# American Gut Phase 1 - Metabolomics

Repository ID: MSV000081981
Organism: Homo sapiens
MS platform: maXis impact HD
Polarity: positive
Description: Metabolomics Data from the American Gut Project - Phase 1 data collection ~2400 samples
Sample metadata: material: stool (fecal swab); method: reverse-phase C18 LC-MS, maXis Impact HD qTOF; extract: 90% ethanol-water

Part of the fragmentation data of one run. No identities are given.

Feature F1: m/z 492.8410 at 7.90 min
strong (>30%): 311.2930 89.0584 133.0845
medium (5-30%): 312.2994 227.2012 177.1091 297.2735
weak (<5%): 298.2812 123.1264 283.2597 87.0442 309.1841 435.2063 482.8906 203.2479 146.0972 482.0776 143.1068 267.1764 162.9112 265.1673 134.0899 281.7052 286.8174 364.8028 81.0670 209.1324 212.1343

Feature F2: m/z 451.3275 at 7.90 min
strong (>30%): 311.2929 133.0845 227.2011
medium (5-30%): 89.0595 312.2980 177.1099 171.1360 221.1417 98.9794 193.1339 134.0862 155.0975 87.0495 124.0804 387.7437 83.0801 81.0670 281.2982 384.2905 353.2128 127.1073 173.1405 183.1693 282.2146 381.2240
weak (<5%): 182.8693 256.2291 211.1123

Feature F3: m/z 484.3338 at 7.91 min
strong (>30%): 311.2940
medium (5-30%): 312.2982 482.4030 188.1014 267.2679 89.0597 482.3560 177.1094
weak (<5%): 115.1106 173.1515 85.0982 481.3534 421.2427 464.4014 95.0832 166.0865 151.1471 363.3419 175.1324 97.0975 265.1648 227.2004 289.1510 466.4128 207.1351 214.1505 85.0253 154.0577

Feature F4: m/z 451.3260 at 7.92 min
strong (>30%): 311.2946 89.0583 133.0847
medium (5-30%): 312.2967 177.1101 227.1998 171.1304 90.0619 221.1387 199.1246 81.0746
weak (<5%): 111.1126 267.2515 381.2629 87.0444 283.1716 411.3310 449.3451 102.0685 353.1922 109.1006 161.1336 172.1421 415.2509 100.9835 95.0880 448.2987 91.0745

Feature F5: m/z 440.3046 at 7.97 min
strong (>30%): 311.2903 312.2985 141.1278 95.0856
medium (5-30%): 281.9953 380.2097 273.1822 322.3068 438.2461 316.0849 89.0621 143.0821 440.3052 323.2926

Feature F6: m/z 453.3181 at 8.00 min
strong (>30%): 453.3176
medium (5-30%): 311.2939 227.1895 180.0954 451.2888 133.0851 311.2067 216.1873 119.0860 335.3307 86.0952 420.1443 89.0392 135.0470 371.2236 349.2459 423.5056 203.9468 304.9825
weak (<5%): 245.2310 409.1454 221.1358 324.3272

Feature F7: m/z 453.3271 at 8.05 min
strong (>30%): 185.1362 260.0567 177.0577 423.3297 122.0914 99.0408 153.0868 175.1324 179.0970 386.7232 401.2965 135.1166 311.3021 165.1600 283.2829

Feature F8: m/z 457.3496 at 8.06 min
strong (>30%): 311.2943 457.3535
medium (5-30%): 455.3393 267.2622 438.3157 311.2141 401.2433 191.0868 87.0405 89.0571 358.2745 277.2032 454.4438 166.0848 455.3102 130.1117 247.2331 268.2651 312.2821 317.2635 454.2782 454.3157 354.3292 442.2542 288.0628 314.2788 118.1203 367.3233

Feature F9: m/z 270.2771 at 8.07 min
strong (>30%): 270.2797
medium (5-30%): 82.0765 254.2752 99.0797 97.0973
weak (<5%): 83.0839

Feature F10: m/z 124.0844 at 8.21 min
strong (>30%): 124.0862
medium (5-30%): 88.3091
weak (<5%): 83.0578

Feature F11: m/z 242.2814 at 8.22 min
strong (>30%): 242.2810
weak (<5%): 186.8524 82.0687 201.1811

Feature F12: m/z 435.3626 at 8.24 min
strong (>30%): 98.9837
medium (5-30%): 311.2885 267.1723 179.0006 432.3629
weak (<5%): 417.3761 117.0856 312.2811 374.3289 81.0695 163.0721 202.1304 392.3285 97.0906 197.0385 213.0054 147.1164 357.3108 230.9983 349.2603 194.9908 254.1935 375.3424 107.0809 198.9857 282.1011

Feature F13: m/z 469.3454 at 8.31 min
strong (>30%): 469.3478
medium (5-30%): 89.0624 347.3279 467.5089 467.2333 97.0973 467.4185 151.1491 240.2798 466.4936 97.1094 165.0724 85.0293 125.1323 405.8955 181.1943 227.2022 466.3268 466.3816 115.0743 255.2298 467.2973 425.3346 467.5463 167.1774 154.1654 338.3495 350.3452

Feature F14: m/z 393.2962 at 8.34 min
strong (>30%): 393.2984
medium (5-30%): 149.0233 391.3059 109.0984
weak (<5%): 357.1033 121.0745 184.0740 167.0361 107.0826 381.0075 110.1032 113.0820 150.0248 227.2062 177.1599 265.2061 390.1261 327.2954 343.3338 233.2236

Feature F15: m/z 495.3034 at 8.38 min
strong (>30%): 493.3471 495.2986
medium (5-30%): 98.9832 317.3202 379.3014 187.0387 245.2288 433.3697 175.1318 492.4686 157.1182 299.2352 493.5481 226.2126 382.2739 270.3140 327.2806 492.3449 277.2897 351.2278 437.3616 492.3740 493.2837 194.1151 268.1809 283.2668 374.2960 475.3233

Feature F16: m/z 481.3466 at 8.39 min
strong (>30%): 481.3499
medium (5-30%): 133.1051 434.2799 107.0749 207.1318 479.3754 87.0172 464.3921 283.2637 146.8359 212.1611 156.9942 355.9233 97.1004 271.1516 206.1187 268.2990 478.3672 138.0927 461.3877
weak (<5%): 252.2668 220.1320 230.2487 275.1444 352.2615 420.3587 117.0843

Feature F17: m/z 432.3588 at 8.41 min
strong (>30%): 191.1052 432.3563 98.9827
medium (5-30%): 164.0820 151.0733 189.0896 192.1080 152.0833 135.0833 109.1005 414.3530 173.0961 176.0822 403.3193 415.3598
weak (<5%): 136.0820 415.2302 190.0940 163.0711 165.0866 81.0686 194.9987 213.0096 402.3416 85.1047 362.3250 223.0760 162.9647

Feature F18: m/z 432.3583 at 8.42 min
strong (>30%): 432.3572 191.1049 98.9824 189.0891
medium (5-30%): 164.0824 145.0978 165.0856 152.0830 203.1007 190.0934 413.3484 135.0830 151.0747 414.3519 415.3539 430.3730 167.0707 195.0028 110.1034 175.0771 416.3777 168.0755 199.1497 233.2552 175.1147 163.0760 192.1059 283.2590

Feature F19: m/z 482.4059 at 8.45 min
strong (>30%): 482.4021
medium (5-30%): 87.0423 479.3692 466.4249 220.1304 464.2701 95.0828 89.0626 285.2386 103.0387 199.1439 313.2613 121.0999 173.1432 367.3007 165.1257 207.1782 208.1944 283.2623 464.3931 206.1118 424.7129 464.3525 147.1165 450.3433 452.3450 480.3255 125.1267

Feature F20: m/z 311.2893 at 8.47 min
strong (>30%): 311.2916
medium (5-30%): 209.1180 147.1134 183.1398 107.0824 121.1030 209.1879
weak (<5%): 88.0747 131.0885

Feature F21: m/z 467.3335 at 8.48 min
strong (>30%): 467.3349
weak (<5%): 446.3813 233.0665 465.3495 87.0520 121.0986 149.1362 327.2297 464.4288 81.0665 188.1068 195.1194 231.0646 239.1364 135.1188 247.1033 225.0583 227.2005 288.0587 419.3820 345.3558 361.8114 242.2522 109.1042 140.0576 175.1122 309.1902 419.9749

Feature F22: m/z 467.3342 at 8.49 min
strong (>30%): 467.3347
medium (5-30%): 447.4036
weak (<5%): 465.3698 313.2769 465.7856 290.9102 264.8498 340.3212 343.1685 349.1977 89.0540 133.0905 135.1173 267.8504 448.3883 233.1732 283.1716 205.2059 302.1451 464.3752 424.3875 456.3371 465.4114 187.1468 345.3418 86.0971 167.0636 341.2787

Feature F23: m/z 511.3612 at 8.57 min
strong (>30%): 511.3586
medium (5-30%): 175.1313 117.0899 256.2603 118.0945 508.5379 253.2225 339.3124 509.4831
weak (<5%): 509.3848 233.1845 393.2995 492.4780 95.0786 227.1998 181.1233 239.1540 442.3052 280.2267 115.0727 369.3660 371.3727 397.0080 508.4150 177.1107 184.1301 283.2562 313.3054

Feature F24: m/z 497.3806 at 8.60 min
strong (>30%): 497.3793
medium (5-30%): 98.9827 160.0733 95.0835 494.5599 283.7089 121.0997 156.1560 311.2963 435.3639 320.3541 343.8998
weak (<5%): 123.1125 145.0826 268.2978 467.3411 221.1385 256.1656 283.2632 245.1384 481.3653 375.3630 155.1417 223.1517 153.0367 259.2395 387.2111 444.3917

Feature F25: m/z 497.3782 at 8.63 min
strong (>30%): 497.3808
medium (5-30%): 111.1186 98.9812 495.3706 276.2924 206.1164 97.1030 181.1929 457.3408
weak (<5%): 125.1301 391.2990 139.1485 171.1371 193.1974 81.0518 494.5480 495.4997 479.3568 130.0829 160.0736 199.1316 316.8221 377.2473 137.1335 191.1401 293.2699 308.3110 442.2567

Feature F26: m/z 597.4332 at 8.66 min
strong (>30%): 597.4346
medium (5-30%): 115.1112 339.3264
weak (<5%): 594.4976 117.0903 595.4254 173.1526 185.1349 214.1552 81.0311 233.1741 87.0424 175.1290 116.1147 311.2947 310.3088 340.3289 341.3275 577.4628 595.3827 347.2762 231.1961 291.2183 99.0784 241.1981 157.1189 543.3917 212.2481

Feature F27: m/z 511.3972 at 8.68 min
strong (>30%): 511.3977
medium (5-30%): 509.3883 283.2644 227.1996
weak (<5%): 133.0810 509.2505 177.1211 508.3727 151.0756 215.1105 299.3047 391.3596 508.3231 124.1210 467.3587 83.0831 231.0708 239.1520 334.1997 133.1008 161.0685 378.7764 283.1763 363.9471 100.0719 203.1805 301.2549 508.5417

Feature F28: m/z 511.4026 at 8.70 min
strong (>30%): 511.3998 227.1985
medium (5-30%): 508.3721 509.4042 374.7676 254.1380 250.2589 371.1161 322.8637 509.5443 508.5141 413.3812 205.1030 142.0231 165.0918 409.3975 323.2451 395.3232 340.3234
weak (<5%): 81.0668 83.0841 509.4659 221.1877 254.2458 256.2612 76.9726 236.2317 306.3062

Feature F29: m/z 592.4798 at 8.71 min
strong (>30%): 227.1988 199.1682 255.2295 171.1365 592.4769 117.0901
medium (5-30%): 115.1120 175.1325 200.1732 173.1515 233.1734 256.2372 172.1392 311.2903 228.2041 231.1933 310.3060 99.0799
weak (<5%): 229.2038 176.1341 589.4094 575.4539 86.0580 108.0845 417.8012 589.3646 81.0716 234.1826

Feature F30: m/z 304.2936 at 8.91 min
strong (>30%): 304.2976
medium (5-30%): 80.0490 109.0989 134.0675 121.1016 89.0564 193.0558 302.3163

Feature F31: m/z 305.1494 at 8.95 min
strong (>30%): 305.1512 80.0487 180.0942 183.8339 303.1399

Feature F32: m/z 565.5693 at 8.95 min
strong (>30%): 565.5680 310.3102 282.2781 311.3131
medium (5-30%): 283.2836 327.3352 281.2932 309.3264 299.3071
weak (<5%): 328.3374 117.0880 562.3251 300.3080 284.2864 548.4990 279.2200 101.0589 199.1683

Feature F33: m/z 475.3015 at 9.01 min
strong (>30%): 98.9835
medium (5-30%): 267.1696 435.3639 307.1111 251.0534 472.3871 436.3650
weak (<5%): 473.2732 172.0892 363.1703 127.1483 419.2201 252.0303 81.0693 311.1196 475.2993 147.1135 137.0072 430.2812 315.2336 317.1759 413.4098 434.8210 171.0135 175.1414 145.0553 431.3525 176.1064

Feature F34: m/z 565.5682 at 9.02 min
strong (>30%): 282.2778 310.3107 565.5674
medium (5-30%): 311.3124 299.3035 327.3373 281.2964 283.2818 309.3229 175.1311 312.3152
weak (<5%): 117.0884 300.2989 262.2557 562.3143 233.1783 328.3372 563.3790 301.3109

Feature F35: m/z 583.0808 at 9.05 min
strong (>30%): 580.3881 117.0903 227.1956 580.8962
medium (5-30%): 580.5073 558.0015 280.2599 580.4372 215.1451 283.2598 564.5777 581.3868 312.3211 255.1628 565.5861 81.0285 282.2867 389.2448 296.2578 123.1158 238.2533 545.5119 299.3063 325.2514 173.0885 295.1459 186.1191 311.3060

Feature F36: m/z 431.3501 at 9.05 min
strong (>30%): 98.9831 431.3538
medium (5-30%): 165.0899 429.2813 152.0743 189.0883 179.1777 167.0730 245.7243 383.2571 429.3726 191.1052 301.2100
weak (<5%): 116.9862 137.0564 151.0663 187.0344 165.0539 201.1226 193.0859 259.2120 209.1115 411.3583 80.9741 143.0573 177.0836 180.0675 226.2297

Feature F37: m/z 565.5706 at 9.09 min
strong (>30%): 282.2783 310.3107 565.5657
medium (5-30%): 311.3127 299.3084 283.2831 309.3245 327.3385 281.2920 117.0911
weak (<5%): 175.1316 300.3078 262.2462 328.3423 233.1747 312.3210 146.1110 563.3823 115.0737 284.2820 563.3235

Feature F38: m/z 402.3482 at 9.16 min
strong (>30%): 402.3491 137.0580 177.0894
medium (5-30%): 138.0636 150.0676 151.0791 163.0768 178.0973 136.0512
weak (<5%): 149.0569 400.3033 95.0870 99.1148 262.1887 82.0639 115.0574 355.2325 399.2716 400.3736 163.1507 125.1262 149.0935 155.0886 205.1154 272.0103 84.0865 212.1619 245.0491

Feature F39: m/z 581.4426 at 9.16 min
strong (>30%): 581.4388
weak (<5%): 367.3631 282.2779 354.3676 311.2957 578.4905 233.1742 565.5683 496.8274 280.2632 81.0249 369.3583 265.2648 201.1712 579.4958 579.5439 564.5663 269.2429 265.2853 238.0128 242.2388 246.2327 578.4259 133.0317 199.1719 244.1606 415.0280 574.8474

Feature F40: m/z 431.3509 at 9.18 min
strong (>30%): 431.3532 167.0694 98.9820
medium (5-30%): 151.0740 165.0890 429.3761 193.0828 165.0515 203.1051 207.0981 267.1724 109.1012 189.0807 137.0605 168.0690 177.0853 305.2137 179.1068 137.0978
weak (<5%): 403.3525 221.1154 231.1428 296.7109 413.3354 99.0237 123.0800 147.0810 161.0624

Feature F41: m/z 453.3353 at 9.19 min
strong (>30%): 453.3368 187.0376
medium (5-30%): 98.9815 213.1698 188.0376 157.1191 451.1923 211.1519 313.2633 451.4118 160.1235 168.0953 381.2405 382.3745

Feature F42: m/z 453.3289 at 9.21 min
strong (>30%): 453.3308 187.0350
medium (5-30%): 98.9828 450.3827 451.3658 188.0402
weak (<5%): 97.0977 205.0479

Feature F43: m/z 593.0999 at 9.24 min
strong (>30%): 236.2362 576.5719 264.2664
medium (5-30%): 577.5766 117.0892 237.2450 224.2368 254.2451 222.2227 310.3118 591.3791 558.5499 311.3098
weak (<5%): 89.0588 265.2722 252.2677 286.9126 204.1559 186.1229 590.4008 215.1471 487.3195 590.5613 336.2363 135.1028 81.0685 233.1734 464.1562

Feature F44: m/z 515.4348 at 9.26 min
strong (>30%): 227.2000
medium (5-30%): 228.2029 469.3145 513.5143 512.4864 229.7856 199.1744 227.1230 275.1906 266.1407
weak (<5%): 112.9972 512.3727 513.2778 88.0476 513.1095 142.0262 386.3755 181.9512 431.3341 437.3744 513.4192 359.3399 427.3952 283.2667 510.5752 266.9326 100.0477 267.1553

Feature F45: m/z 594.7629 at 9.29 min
strong (>30%): 236.2363 576.5746
medium (5-30%): 254.2505 117.0898 175.1318 264.2649 186.1200 215.1440 237.2413 577.5788 310.3154 244.1641 224.2353 233.1751 327.3305 255.2474 208.2037 311.2952 166.1318 250.2508
weak (<5%): 99.0842 252.2672 558.5411 87.0439 578.5895 111.8865 108.0818 137.0902

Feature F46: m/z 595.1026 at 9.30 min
strong (>30%): 236.2359 576.5700 577.5770
medium (5-30%): 264.2710 117.0879 175.1280 208.2066 237.2412 233.1732 310.3087 186.1251 292.2981 593.5897 254.2476 87.0430 311.2966 340.3744 265.2596 265.2796 331.2250 157.1187
weak (<5%): 578.5787 273.1842 558.5552 187.1253 244.1659 574.4935 196.2057

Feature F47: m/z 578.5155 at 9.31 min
strong (>30%): 578.5159 236.2369 575.4085 576.5616
medium (5-30%): 179.0885 283.2593 263.2498 576.4819 255.2388 264.2664 228.2067 264.2411 148.0925 112.9561 198.9065 227.2058 340.3624 535.6542 237.2060 309.1476 81.0352 246.2523 565.7251 233.1710 279.2219 162.1406 310.2746 471.3404

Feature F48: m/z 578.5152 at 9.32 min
strong (>30%): 578.5166
medium (5-30%): 227.1977 575.3965 236.2372 576.5731 255.2302 576.5509 254.2445 575.3643 81.0288 284.2704 264.2622 239.2516 233.1720 200.1507 309.3315 97.0999 177.1175 228.2062 280.2374 215.1599 297.1875 401.4128 576.3751 299.2599 181.1211 196.2063 281.2197

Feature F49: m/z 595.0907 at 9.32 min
strong (>30%): 236.2362 576.5752 264.2690
medium (5-30%): 237.2410 117.0901 577.5771 186.1211 208.2051 233.1738 108.0836 254.2461 558.5529 310.3136 578.5866 175.1343 546.5619 255.2483 205.1083 215.1386 81.0298 216.1522 166.1591 254.2786 311.3104 268.2591 592.4269 503.3883 559.5553

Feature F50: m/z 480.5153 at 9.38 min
strong (>30%): 480.5145
medium (5-30%): 98.9824 228.2361
weak (<5%): 229.2356 256.2614 284.2771 434.3604 478.2934 95.0786 167.0750 81.0659 290.1769 305.2502 433.3484 478.3755 478.4493 477.3717 474.8160 478.4198

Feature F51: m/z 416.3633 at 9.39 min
strong (>30%): 416.3626 151.0736
medium (5-30%): 191.1061 150.0665 177.0909 152.0763 192.1076 123.0800
weak (<5%): 205.1204 173.0977 165.0879 178.0945 219.1406 149.0933 188.1131 414.3001 161.0609 179.1002 135.0773
